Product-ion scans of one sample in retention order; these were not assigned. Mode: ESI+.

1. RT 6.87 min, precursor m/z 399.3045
104.8629	63
123.1143	78
125.0631	76
162.9768	65
231.0084	103
231.1415	112
263.0972	119
296.1169	67
397.1711	81
399.3105	999

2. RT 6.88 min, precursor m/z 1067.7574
226.9576	152
313.1744	290
471.9139	186
484.1239	206
537.4083	209
538.3853	182
553.3663	999
554.3733	665
555.3766	557
556.3762	273

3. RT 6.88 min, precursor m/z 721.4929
156.9582	928
205.0439	785
208.1219	767
209.1540	660
342.9439	678
538.2613	678
546.3770	803
573.4973	678
681.6868	999
696.5507	839

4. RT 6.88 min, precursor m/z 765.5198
172.9267	420
250.1729	420
251.1304	466
258.8179	466
294.9399	545
362.3017	409
537.4006	999
564.1652	488
592.3574	454
657.2681	568

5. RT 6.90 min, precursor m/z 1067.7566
313.1835	158
317.0898	99
403.2108	110
537.3847	124
551.1088	101
551.4094	153
553.3703	999
553.6301	103
554.3788	220
556.3655	110

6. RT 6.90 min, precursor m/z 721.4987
158.9668	124
272.0202	107
316.8772	104
400.1433	102
427.2211	104
470.0607	107
529.6517	159
538.4227	112
557.6882	142
721.5065	999

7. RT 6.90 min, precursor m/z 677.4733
199.0913	100
358.8058	111
481.2464	95
492.0382	104
519.2326	132
537.3994	148
538.4039	121
539.3864	95
665.6932	104
677.4799	999

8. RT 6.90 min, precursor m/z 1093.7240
129.9827	202
240.9601	393
242.9618	297
409.1471	436
410.1437	174
411.1371	150
577.3355	999
578.3406	391
579.3329	550
580.3429	309

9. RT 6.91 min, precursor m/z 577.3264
105.0831	489
117.0924	357
152.9471	418
170.9380	459
240.9585	999
313.2702	530
345.1957	347
410.1543	347
575.4047	764
575.4719	367

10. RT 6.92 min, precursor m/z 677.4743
231.9439	62
283.1079	60
481.2580	51
521.1846	62
537.2780	58
537.3979	129
538.3950	86
587.6775	50
598.7685	56
677.4796	999

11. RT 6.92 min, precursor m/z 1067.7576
158.9653	149
303.1551	102
537.4039	202
552.3962	110
553.2696	108
553.3780	999
554.3721	185
555.2924	188
555.3654	261
759.6733	98

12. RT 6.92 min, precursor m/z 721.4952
226.9605	813
366.2293	813
415.0995	720
421.8527	790
432.2713	720
440.0648	767
456.7622	999
537.3868	999
572.7109	930
719.5071	953

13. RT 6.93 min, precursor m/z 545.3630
180.9506	613
186.1329	386
222.0579	428
232.0137	420
235.0033	445
256.9607	395
269.1229	420
292.0756	395
329.1082	479
545.3649	999

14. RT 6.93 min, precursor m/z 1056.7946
537.3975	999
538.3990	794
539.3965	501
540.3950	106
541.4020	52

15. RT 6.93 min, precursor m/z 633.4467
204.9811	126
236.9968	71
336.8125	76
382.9500	85
524.5752	85
587.3639	69
630.3380	98
630.4529	71
631.4427	73
633.4515	999

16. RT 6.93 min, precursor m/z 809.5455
158.0147	460
158.9894	573
226.9521	999
242.9565	460
260.1451	471
288.3460	505
289.1746	550
297.0902	483
537.3884	617
638.3331	471

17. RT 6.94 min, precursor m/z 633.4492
158.9657	85
259.0899	49
273.2985	70
283.2685	51
401.1386	49
437.3883	47
560.8321	53
622.8050	50
630.3776	64
633.4575	999

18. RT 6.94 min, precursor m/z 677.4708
173.1570	337
183.0581	304
226.9424	270
250.9063	304
505.3402	297
515.3350	371
537.3950	999
538.3922	284
539.3853	351
577.8854	297

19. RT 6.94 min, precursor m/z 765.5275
243.2387	131
249.1502	101
253.1275	104
381.2885	122
537.3854	199
538.1592	107
538.4132	178
539.3742	104
750.5529	125
765.5330	999

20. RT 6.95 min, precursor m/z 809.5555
184.8912	322
226.9509	612
293.0968	314
297.2411	306
298.3470	306
324.7840	346
518.7791	354
537.3976	999
538.3948	427
809.5555	919

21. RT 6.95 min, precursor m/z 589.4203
226.7985	999
296.9289	609
319.0064	687
391.1961	781
393.2142	671
434.0730	718
450.9531	656
464.0603	656
561.1149	609
562.2375	718

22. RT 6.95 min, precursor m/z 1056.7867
537.3960	843
538.3997	999
539.3973	500
540.3973	192

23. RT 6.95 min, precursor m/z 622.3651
152.9471	389
226.9934	323
227.0684	360
240.9627	999
242.9559	948
277.0292	338
411.1536	411
537.3873	808
538.4083	661
579.2545	316

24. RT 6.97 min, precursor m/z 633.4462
147.0050	881
226.9484	784
229.9476	842
299.0693	901
319.7925	686
413.2151	745
437.2509	999
543.3892	803
601.8696	960
605.5372	725

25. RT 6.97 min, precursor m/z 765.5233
114.8654	303
143.0169	344
175.8862	269
184.8858	469
250.1833	324
256.2711	358
282.9537	276
537.3920	703
634.3314	289
765.5195	999

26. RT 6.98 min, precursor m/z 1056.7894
537.3955	999
538.4000	939
539.3986	521
540.3967	118

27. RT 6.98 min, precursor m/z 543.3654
219.0047	661
231.9617	584
234.0126	584
252.9723	688
275.0518	584
350.1907	610
402.1522	610
482.1373	739
540.3837	999
541.3970	661

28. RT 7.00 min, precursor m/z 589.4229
173.0757	123
252.8899	115
279.0567	126
379.1925	112
406.3617	115
411.3519	115
491.2169	126
493.9379	129
524.3102	157
589.4299	999

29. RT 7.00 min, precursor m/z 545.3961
134.9370	68
167.0441	69
223.0048	84
232.9997	68
247.0184	76
273.0516	98
343.2530	68
404.1581	69
542.9621	72
545.4024	999

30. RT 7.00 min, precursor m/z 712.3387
163.0748	300
191.0701	999
192.0698	122
217.1160	82
282.0783	129
425.2159	90
436.1526	93
500.5684	81
501.5664	94
522.2897	90

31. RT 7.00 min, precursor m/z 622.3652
188.9756	580
204.9666	580
240.9571	999
241.9742	601
242.9515	687
340.3586	634
412.1475	805
537.4082	805
579.3304	827
620.4426	634

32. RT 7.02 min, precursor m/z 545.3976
99.0455	98
120.9791	108
139.1142	96
180.9405	185
190.9507	124
220.9696	94
236.9843	100
502.3959	106
518.4661	108
545.4014	999

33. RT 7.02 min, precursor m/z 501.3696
175.0188	95
203.9905	95
222.1082	110
284.7879	104
305.1555	158
342.2619	83
402.9547	124
451.7986	88
486.0125	99
501.3741	999

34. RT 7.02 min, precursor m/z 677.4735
116.9309	123
135.0087	117
262.0423	114
492.5545	128
537.3878	181
538.4036	249
573.8636	112
643.3558	121
669.2098	126
677.4791	999

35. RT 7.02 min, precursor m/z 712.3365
133.0272	198
148.0371	198
163.0794	322
191.0722	999
192.0719	347
282.0872	244
336.0967	198
458.6907	190
522.2866	359
537.4005	198

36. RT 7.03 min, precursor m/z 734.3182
142.0261	792
191.0690	723
233.0210	999
256.1126	706
340.8568	775
344.9921	637
403.9461	655
430.9188	637
537.4160	792
578.3637	689

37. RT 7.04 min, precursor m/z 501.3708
221.9806	92
272.1612	85
323.8376	132
387.2067	105
432.3454	90
435.2513	102
468.2928	115
468.5427	90
499.3848	90
501.3764	999

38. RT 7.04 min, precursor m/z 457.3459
109.1033	52
210.9161	45
243.7946	88
259.9972	104
313.2137	99
319.9526	78
402.7990	125
418.1493	80
439.5052	47
457.3495	999

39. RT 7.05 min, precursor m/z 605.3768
282.2945	176
317.1321	187
410.7831	192
506.3517	203
537.3973	999
538.3943	604
539.4181	357
602.4408	313
603.3672	187
603.4122	236

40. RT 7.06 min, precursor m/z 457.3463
148.1146	96
261.1226	125
264.7620	89
360.3225	98
360.8138	109
388.2177	98
436.0570	113
442.3259	82
452.5518	89
457.3524	999

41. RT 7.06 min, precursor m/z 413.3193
121.0689	734
141.9999	795
147.1111	856
165.0897	958
260.0710	836
282.1005	897
310.3459	734
322.2849	999
352.3839	734
376.3184	958

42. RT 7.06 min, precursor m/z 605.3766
179.1423	166
282.2810	182
405.8804	197
497.5849	163
537.3419	163
537.3964	999
538.3066	163
538.3892	163
539.4045	185
603.3995	344

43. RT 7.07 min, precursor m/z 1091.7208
240.9596	220
409.1440	311
412.1494	164
537.3896	140
577.3334	999
578.3344	236
579.0002	91
579.3334	533
580.3348	146
581.3331	101

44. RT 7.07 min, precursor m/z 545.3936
134.9439	749
180.9466	999
181.9530	722
207.8891	846
220.9724	694
224.9976	694
245.0137	930
269.3055	708
291.0761	777
331.1236	846

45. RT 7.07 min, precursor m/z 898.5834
148.9342	221
252.8867	270
323.1180	195
364.4071	190
383.2378	208
385.1786	221
537.3983	999
538.4125	442
539.4007	323
644.2595	221

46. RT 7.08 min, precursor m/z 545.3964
118.9606	581
124.1167	540
180.9463	785
208.9852	571
212.0973	540
218.9846	723
234.9576	714
241.1037	530
259.0356	846
329.1036	999

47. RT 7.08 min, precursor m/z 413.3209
171.1437	213
192.2429	188
238.0428	126
256.9162	162
273.9802	101
275.7984	170
371.1560	155
374.9033	108
411.1708	90
413.3259	999

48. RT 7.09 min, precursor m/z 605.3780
219.1049	212
230.1892	224
255.1741	253
424.0349	241
537.3963	999
537.5964	241
538.3903	678
540.8593	224
559.4382	258
603.4460	276

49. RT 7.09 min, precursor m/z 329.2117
116.9338	394
118.9464	412
134.9443	438
162.9405	999
164.9288	482
164.9493	368
166.9285	403
181.0470	430
204.9840	412
235.9593	430

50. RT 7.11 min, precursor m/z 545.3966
115.9602	80
119.0873	125
180.9506	76
182.9426	129
184.8968	90
233.0122	71
287.0599	80
427.1349	74
437.7716	98
545.4022	999

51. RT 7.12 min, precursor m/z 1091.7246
240.9619	121
242.9620	144
303.8036	121
409.1506	466
411.1486	235
577.3378	999
577.4274	137
578.3356	352
579.3337	491
581.3322	233

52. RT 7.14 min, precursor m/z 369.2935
190.1182	731
224.9678	707
268.2516	682
287.0090	780
301.0758	999
305.1577	634
328.2255	804
328.3517	365
367.1170	292
369.2897	853

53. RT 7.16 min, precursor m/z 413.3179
171.1124	654
203.9479	854
217.2029	654
262.0617	618
285.3391	817
365.9130	654
371.1666	999
376.1835	690
396.4217	908
399.7769	835

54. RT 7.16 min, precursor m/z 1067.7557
226.9484	296
301.1553	188
484.8550	227
538.4033	173
552.4067	242
553.2645	519
553.3714	999
554.3752	718
555.3712	314
556.3726	162

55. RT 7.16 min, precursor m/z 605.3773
148.0009	160
246.0279	201
408.4026	184
505.4789	156
505.7116	176
537.3976	999
538.3845	262
538.4276	156
539.3907	254
603.4072	655

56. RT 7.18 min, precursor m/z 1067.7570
423.4700	158
525.4149	150
537.3997	316
538.3856	273
553.2497	313
553.2992	193
553.3702	999
554.2491	166
554.3731	635
555.3662	198

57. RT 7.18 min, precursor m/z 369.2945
117.0581	999
159.1176	629
282.2917	814
354.1617	278
367.2092	648

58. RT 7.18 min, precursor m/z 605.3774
250.9698	173
369.1990	160
441.2435	189
478.0085	148
537.3990	999
538.4005	618
539.3797	193
540.3832	201
588.5373	197
603.4132	237

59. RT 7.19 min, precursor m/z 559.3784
308.6904	169
357.1531	164
363.1397	147
408.0696	173
504.3572	143
513.3769	182
515.3991	147
531.3761	186
556.4394	160
559.3831	999

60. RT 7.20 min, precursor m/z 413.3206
145.0954	349
207.1068	309
225.1175	373
241.1205	325
257.1015	238
298.2856	270
335.3133	396
343.0583	420
371.1557	214
413.3260	999

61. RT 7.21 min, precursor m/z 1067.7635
129.9533	148
385.8614	148
507.0605	139
508.7964	177
537.4001	232
538.4028	220
551.4115	171
553.3671	999
554.3719	263
555.3768	388

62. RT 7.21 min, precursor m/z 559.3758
122.0346	903
185.0945	999
185.8888	903
212.1641	653
283.1216	673
284.8220	596
329.1137	461
368.8930	673
448.9990	653
527.2787	480

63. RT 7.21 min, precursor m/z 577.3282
143.0124	428
167.0650	523
168.9379	685
170.9411	447
217.1064	400
240.9615	999
282.2682	400
310.3185	409
325.3047	409
374.3219	476

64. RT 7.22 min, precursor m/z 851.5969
133.0367	272
143.0177	377
152.1459	241
172.9792	246
329.2238	460
341.4088	288
537.4028	936
538.4172	434
539.3880	272
851.6019	999

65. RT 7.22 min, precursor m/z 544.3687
118.9282	387
151.9471	434
164.9290	674
166.9395	395
178.9430	387
180.9475	999
250.9725	434
331.1058	534
406.1620	410
482.3784	472

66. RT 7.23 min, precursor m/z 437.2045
309.1427	999
317.1434	373
323.6660	401
326.1486	415
327.8617	345
349.6734	359
350.1787	387
363.6589	359
372.6794	640
373.1864	373

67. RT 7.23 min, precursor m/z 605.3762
223.1239	188
320.1878	188
337.1230	202
403.1389	197
537.3957	999
538.3951	322
539.3985	188
598.9097	202
603.3936	300
603.4304	291

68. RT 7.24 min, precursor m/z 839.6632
130.8464	286
158.9718	280
325.2690	484
446.3835	318
499.8300	286
504.3253	286
532.9870	286
537.3963	999
538.3998	751
837.5560	566

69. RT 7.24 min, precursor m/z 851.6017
115.0212	659
187.0790	312
268.9564	402
327.2206	319
337.1088	555
537.3876	999
538.4093	833
539.4212	465
849.5427	361
851.6093	576

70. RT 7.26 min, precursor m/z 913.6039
162.9385	58
284.1368	59
308.8053	66
359.4091	58
399.1565	62
399.2145	999
400.2128	216
401.2196	129
401.9687	70
538.4077	58

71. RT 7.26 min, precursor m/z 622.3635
121.1018	366
162.9360	413
170.9276	340
188.9433	833
240.9549	360
242.9614	999
311.3111	373
395.9382	353
537.3945	453
620.4034	333

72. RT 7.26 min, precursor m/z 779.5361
143.0175	416
200.9575	288
226.9546	356
228.1343	303
263.1196	409
336.9402	386
395.7441	265
626.6653	265
695.0119	280
779.5433	999

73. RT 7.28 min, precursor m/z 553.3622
144.9226	341
159.8311	380
250.9282	341
298.3659	349
382.3033	380
528.9645	349
550.2863	341
550.6278	372
551.3502	999
551.6334	619

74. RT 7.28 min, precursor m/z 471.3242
111.0495	693
125.0807	917
129.9894	999
144.9753	795
170.0958	958
172.1155	917
173.1202	734
232.8874	693
440.2481	754
460.3332	897

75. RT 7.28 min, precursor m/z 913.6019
165.0258	111
169.8805	115
238.8662	122
358.3344	98
385.8802	98
399.2100	999
400.2162	203
401.2057	175
401.2150	154
537.3919	98

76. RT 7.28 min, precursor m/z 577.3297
108.9142	308
168.9407	541
184.8884	346
240.9576	999
241.9676	368
292.8650	330
337.9272	353
375.1804	353
409.1499	390
411.1461	451

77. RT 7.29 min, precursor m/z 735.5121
113.0953	231
133.9816	210
174.9395	180
175.9547	185
182.8966	235
226.9483	176
261.0862	193
417.2300	176
463.1387	201
735.5222	999

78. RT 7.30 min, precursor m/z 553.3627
109.1012	483
222.0457	301
269.2336	54
523.2078	311
549.8520	526
550.6334	999
551.3558	419
551.4305	537
551.6400	634

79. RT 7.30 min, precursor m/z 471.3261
172.1102	999
173.1149	344
217.9807	395
272.2464	470
288.0246	327
322.1634	344
322.6638	369
378.4177	428
379.3397	403
471.3276	395

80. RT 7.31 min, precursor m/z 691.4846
117.0923	541
134.0921	569
136.8627	569
319.9132	569
331.1417	611
437.7220	680
478.8867	597
537.3857	999
607.4090	541
668.1183	597

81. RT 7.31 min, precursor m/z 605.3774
223.1444	365
287.0661	327
333.1802	333
385.1805	378
437.8667	320
537.3234	327
537.3948	999
538.4042	929
580.1788	320
603.4203	461

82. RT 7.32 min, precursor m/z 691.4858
341.2684	535
381.6615	718
437.7114	746
463.1944	619
494.6990	549
528.4793	788
537.3940	999
538.3925	577
606.4335	746
642.2657	605

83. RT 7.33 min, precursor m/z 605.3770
222.9989	200
287.1000	190
326.0943	200
354.3444	219
537.3917	814
538.3960	224
587.4308	214
602.8609	200
603.3934	233
603.4368	999

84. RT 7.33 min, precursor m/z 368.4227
113.0742	144
132.1266	147
142.9360	174
182.9397	147
201.0505	157
268.9725	130
282.9971	124
354.3257	167
356.9568	130
368.4251	999

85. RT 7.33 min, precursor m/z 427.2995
131.0945	865
140.9111	576
171.0706	768
184.8884	711
188.2157	922
281.2354	538
311.2842	999
344.1238	980
371.1473	692
425.2912	519

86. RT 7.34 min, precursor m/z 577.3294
168.9392	517
170.9353	432
218.9898	381
234.0825	542
242.9556	999
327.7028	330
395.0434	372
409.1387	339
575.3781	999
577.3356	525

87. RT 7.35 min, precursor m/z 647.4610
121.0144	786
142.9362	786
226.9517	829
385.1852	978
387.1877	956
438.7343	829
457.3198	999
537.3777	872
562.3746	829
645.4155	978

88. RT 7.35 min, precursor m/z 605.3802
194.9958	117
283.1215	128
312.8760	151
346.7767	112
425.4667	112
463.1866	149
537.3957	999
538.3999	218
540.3640	112
603.4439	927

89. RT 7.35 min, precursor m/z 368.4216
142.9409	860
152.0600	611
162.9793	749
170.1948	888
185.8941	666
308.1756	583
352.0260	999

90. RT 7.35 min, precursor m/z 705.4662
119.0606	999
217.0242	753
427.7770	771
452.2817	718
462.9296	753
475.3185	841
538.4184	841
587.4173	736
601.4894	788
703.4119	823

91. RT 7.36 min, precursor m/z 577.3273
109.0973	331
168.9377	311
236.1398	291
240.9642	999
242.9597	470
244.9555	357
308.9141	284
405.2318	298
509.2587	271
577.3344	437

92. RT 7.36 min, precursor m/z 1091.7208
240.9594	178
242.9571	164
245.0333	157
409.1437	164
412.1452	176
537.3970	250
577.3361	999
578.3403	511
579.3405	521
580.3300	216

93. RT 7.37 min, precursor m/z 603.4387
128.9590	94
246.1551	106
440.2735	102
517.3644	98
518.3771	138
537.3958	262
538.4020	136
540.4843	98
542.3228	96
603.4426	999

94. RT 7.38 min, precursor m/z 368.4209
161.8859	205
167.7962	110
184.8913	124
185.8940	152
189.1399	131
199.0014	117
281.0549	120
287.1541	120
352.3843	131
368.4238	999

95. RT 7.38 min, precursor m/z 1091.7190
167.8091	161
240.9534	298
333.1334	131
411.1387	379
520.7893	155
537.4035	146
577.3364	999
578.3366	349
579.3359	766
580.3431	170

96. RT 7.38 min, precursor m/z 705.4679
149.0196	580
226.9510	612
291.1545	741
359.2168	661
458.4438	709
481.2595	661
506.7238	693
538.3949	693
659.4636	645
688.9285	999

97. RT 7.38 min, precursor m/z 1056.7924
537.3950	652
538.4000	999
539.4005	390
540.3986	78
541.3956	43

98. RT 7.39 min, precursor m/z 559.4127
123.0369	120
173.0785	93
224.8575	87
289.3574	87
298.7116	89
357.1527	104
407.0927	109
431.1795	124
517.3614	95
559.4174	999

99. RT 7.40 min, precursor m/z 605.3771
275.1047	184
490.2386	195
517.3809	241
537.3951	999
538.3885	305
539.3920	322
602.3493	191
602.3853	280
603.3795	223
603.4487	407

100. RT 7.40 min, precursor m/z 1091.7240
104.9628	228
107.9754	233
240.9584	472
242.9534	355
405.8568	254
411.1485	492
543.1621	238
577.3304	999
578.3346	492
578.3858	243

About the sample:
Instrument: maXis
Study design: Spectral library of NIH Natural Product Library compounds, each acquired as a single pure compound at 10 µM in methanol by LC-MS/MS. There is no biological comparison; the runs serve as reference spectra.
Method: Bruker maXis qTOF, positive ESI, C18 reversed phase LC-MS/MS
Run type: standard
Material: natural product library compound MLS001146633
Project: NIH Natural Products Library
